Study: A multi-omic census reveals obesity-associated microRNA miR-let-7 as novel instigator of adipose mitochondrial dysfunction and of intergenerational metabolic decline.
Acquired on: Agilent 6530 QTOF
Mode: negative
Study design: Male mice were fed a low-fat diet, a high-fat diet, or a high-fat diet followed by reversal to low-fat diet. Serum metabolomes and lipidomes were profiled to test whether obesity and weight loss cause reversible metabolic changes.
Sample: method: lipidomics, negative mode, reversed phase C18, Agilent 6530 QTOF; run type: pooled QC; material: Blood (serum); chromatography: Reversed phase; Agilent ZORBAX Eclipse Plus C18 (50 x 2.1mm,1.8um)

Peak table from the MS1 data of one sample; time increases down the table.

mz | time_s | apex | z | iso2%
240.981 | 108 | 1.3e3 | - | -
171.138 | 108 | 1.3e3 | - | -
352.216 | 108 | 1.2e3 | - | -
417.327 | 108 | 1.2e3 | - | -
241.218 | 108 | 1.1e3 | - | -
501.263 | 109 | 1.4e3 | - | -
375.183 | 109 | 1.2e3 | - | -
301.007 | 109 | 2.7e3 | - | -
253.036 | 109 | 1.7e3 | - | -
197.055 | 109 | 1.7e3 | - | -
181.014 | 109 | 1.6e3 | - | -
240.978 | 109 | 1.6e3 | - | -
762.356 | 109 | 1.4e3 | - | -
419.258 | 109 | 1.3e3 | - | -
1263.727 | 109 | 1.2e3 | 1 | -
195.089 | 110 | 1.9e3 | - | -
181.011 | 110 | 1.8e3 | - | -
463.290 | 110 | 1.6e3 | - | -
157.090 | 110 | 1.1e3 | - | -
1187.741 | 110 | 3.3e3 | 1 | 29
358.299 | 110 | 3.1e3 | 1 | -
822.372 | 110 | 2.9e3 | 1 | 23
1269.744 | 110 | 2.2e3 | 1 | 32
1351.743 | 110 | 1.4e3 | 1 | -
905.371 | 110 | 1.3e3 | - | -
475.215 | 111 | 2.5e3 | - | -
642.399 | 111 | 2.1e3 | - | -
640.343 | 111 | 1.4e3 | - | -
172.035 | 111 | 1.1e3 | - | -
561.347 | 111 | 1.1e3 | - | -
449.161 | 111 | 1.1e3 | - | -
568.363 | 111 | 1.9e3 | - | -
340.129 | 111 | 1.7e3 | - | -
612.389 | 111 | 1.6e3 | - | -
509.347 | 112 | 1.9e3 | - | -
335.040 | 112 | 1.2e3 | - | -
335.222 | 112 | 1.1e3 | - | -
828.388 | 112 | 2.8e3 | 1 | -
333.208 | 112 | 2.2e3 | 1 | -
171.096 | 112 | 2.0e3 | - | -
292.035 | 113 | 2.2e3 | - | -
269.092 | 113 | 1.6e3 | - | -
305.218 | 113 | 1.4e3 | - | -
345.075 | 113 | 1.3e3 | - | -
904.373 | 113 | 2.1e3 | - | -
910.393 | 113 | 1.6e3 | 1 | -
179.018 | 113 | 1.3e3 | - | -
303.005 | 113 | 1.3e3 | - | -
497.296 | 113 | 1.2e3 | - | -
297.089 | 113 | 1.2e3 | - | -
643.394 | 114 | 1.7e3 | 1 | -
195.997 | 114 | 1.2e3 | - | -
422.141 | 114 | 1.7e3 | - | -
437.292 | 115 | 2.2e3 | 1 | -
482.157 | 115 | 1.3e3 | - | -
293.053 | 115 | 1.1e3 | - | -
461.295 | 115 | 1.9e3 | - | -
511.365 | 115 | 1.3e3 | - | -
249.978 | 115 | 1.2e3 | - | -
299.202 | 116 | 1.8e3 | - | -
556.332 | 116 | 1.7e3 | - | -
401.141 | 116 | 1.6e3 | - | -
269.095 | 116 | 1.5e3 | - | -
255.017 | 116 | 1.6e3 | - | -
520.914 | 116 | 1.1e3 | - | -
233.032 | 117 | 2.9e3 | - | -
299.206 | 117 | 2.3e3 | - | -
255.019 | 117 | 1.4e3 | - | -
305.220 | 117 | 1.3e3 | - | -
500.179 | 118 | 1.4e3 | - | -
430.161 | 118 | 1.3e3 | - | -
644.318 | 119 | 1.1e3 | - | -
239.205 | 120 | 2.2e3 | 1 | -
221.021 | 120 | 1.7e3 | - | -
253.039 | 120 | 1.3e3 | - | -
1034.344 | 120 | 1.3e3 | - | -
146.982 | 120 | 1.1e3 | - | -
422.147 | 120 | 1.7e3 | - | -
337.235 | 120 | 1.4e3 | - | -
417.321 | 120 | 1.1e3 | - | -
158.942 | 121 | 2.3e3 | - | -
155.004 | 121 | 1.7e3 | - | -
138.024 | 121 | 1.6e3 | - | -
291.205 | 121 | 1.3e3 | - | -
217.126 | 122 | 2.4e3 | - | -
373.015 | 122 | 1.4e3 | - | -
421.259 | 123 | 1.3e3 | - | -
397.231 | 123 | 1.3e3 | - | -
311.181 | 123 | 1.1e3 | - | -
337.227 | 124 | 1.2e3 | - | -
240.068 | 124 | 1.1e3 | - | -
313.083 | 124 | 2.7e3 | - | -
456.999 | 124 | 1.9e3 | - | -
240.064 | 125 | 1.3e3 | - | -
253.142 | 125 | 1.1e3 | - | -
549.200 | 125 | 1.4e3 | 1 | -
325.186 | 125 | 1.3e3 | - | -
631.201 | 126 | 1.5e3 | 1 | -
339.215 | 126 | 1.2e3 | - | -
467.196 | 126 | 2.4e3 | 1 | -
385.194 | 126 | 2.2e3 | 1 | -
312.184 | 126 | 1.3e3 | - | -
253.033 | 126 | 1.2e3 | - | -
333.209 | 126 | 1.1e3 | - | -
555.217 | 127 | 2.0e3 | - | -
599.363 | 127 | 1.7e3 | 1 | -
397.228 | 127 | 1.3e3 | - | -
423.151 | 127 | 1.8e3 | - | -
157.126 | 127 | 1.2e3 | - | -
335.035 | 128 | 1.2e3 | - | -
255.015 | 128 | 1.2e3 | - | -
390.295 | 128 | 1.2e3 | - | -
539.001 | 128 | 1.5e3 | - | -
359.003 | 128 | 1.4e3 | - | -
384.315 | 129 | 2.4e3 | 1 | -
305.219 | 129 | 1.4e3 | - | -
703.007 | 129 | 1.3e3 | - | -
96.972 | 129 | 1.2e3 | - | -
340.129 | 129 | 1.3e3 | - | -
300.013 | 130 | 1.5e3 | - | -
621.003 | 130 | 1.4e3 | - | -
197.053 | 131 | 1.5e3 | - | -
61.992 | 132 | 3.0e3 | - | -
155.008 | 132 | 1.6e3 | - | -
221.016 | 132 | 1.5e3 | - | -
134.869 | 134 | 1.7e3 | - | -
146.973 | 134 | 1.3e3 | - | -
299.262 | 135 | 2.2e3 | - | -
422.147 | 135 | 1.4e3 | - | -
282.255 | 135 | 1.3e3 | - | -
283.043 | 135 | 1.2e3 | - | -
219.010 | 135 | 1.5e3 | - | -
292.033 | 135 | 1.1e3 | - | -
146.978 | 136 | 1.5e3 | - | -
435.212 | 136 | 1.3e3 | - | -
523.230 | 136 | 1.7e3 | 1 | -
417.323 | 136 | 1.2e3 | - | -
441.232 | 137 | 3.2e3 | 1 | -
101.006 | 137 | 2.5e3 | - | -
413.198 | 137 | 1.5e3 | - | -
195.093 | 137 | 1.2e3 | - | -
253.038 | 137 | 1.1e3 | - | -
197.967 | 138 | 2.9e3 | - | -
568.397 | 138 | 1.2e3 | - | -
174.006 | 138 | 2.6e3 | - | -
221.018 | 139 | 1.5e3 | - | -
457.003 | 139 | 1.4e3 | - | -
283.038 | 139 | 1.3e3 | - | -
181.077 | 139 | 1.3e3 | - | -
239.062 | 139 | 1.1e3 | - | -
203.032 | 140 | 1.2e3 | - | -
219.007 | 140 | 1.2e3 | - | -
372.313 | 140 | 1.1e3 | - | -
265.219 | 140 | 1.6e3 | - | -
179.060 | 140 | 1.3e3 | - | -
225.004 | 141 | 2.2e3 | - | -
383.224 | 141 | 2.0e3 | - | -
401.140 | 142 | 1.6e3 | - | -
306.030 | 143 | 1.6e3 | - | -
455.112 | 143 | 1.1e3 | - | -
555.337 | 143 | 1.1e3 | - | -
441.243 | 144 | 1.9e3 | - | -
221.011 | 144 | 1.5e3 | - | -
225.008 | 144 | 2.3e3 | - | -
739.219 | 144 | 1.6e3 | - | -
291.202 | 144 | 1.5e3 | - | -
551.289 | 144 | 1.5e3 | - | -
576.219 | 144 | 1.4e3 | - | -
733.203 | 144 | 1.1e3 | - | -
365.235 | 145 | 2.7e3 | 1 | -
349.212 | 145 | 2.1e3 | 1 | -
395.244 | 145 | 1.7e3 | - | -
857.440 | 145 | 1.3e3 | - | -
485.214 | 145 | 1.2e3 | - | -
585.353 | 145 | 1.1e3 | - | -
657.218 | 145 | 3.0e3 | 1 | -
639.405 | 145 | 2.3e3 | 1 | -
687.413 | 145 | 2.1e3 | 1 | -
523.264 | 145 | 1.9e3 | 1 | -
775.434 | 145 | 1.8e3 | 1 | -
171.103 | 145 | 1.6e3 | - | -
403.212 | 145 | 1.6e3 | - | -
433.203 | 145 | 1.5e3 | - | -
769.419 | 145 | 1.5e3 | 1 | -
466.488 | 145 | 1.4e3 | - | -
447.233 | 145 | 1.3e3 | - | -
594.351 | 145 | 1.2e3 | - | -
477.245 | 145 | 1.2e3 | - | -
351.200 | 146 | 3.3e3 | - | -
577.320 | 146 | 2.8e3 | 1 | -
629.315 | 146 | 2.8e3 | 1 | -
311.180 | 146 | 2.1e3 | 1 | 33
663.234 | 146 | 2.0e3 | - | -
711.315 | 146 | 1.6e3 | - | -
851.421 | 146 | 1.5e3 | - | -
221.015 | 146 | 1.2e3 | - | -
533.295 | 146 | 1.1e3 | - | -
741.510 | 146 | 2.8e3 | 1 | 26
471.198 | 146 | 2.7e3 | - | -
311.176 | 146 | 2.4e3 | 1 | 29
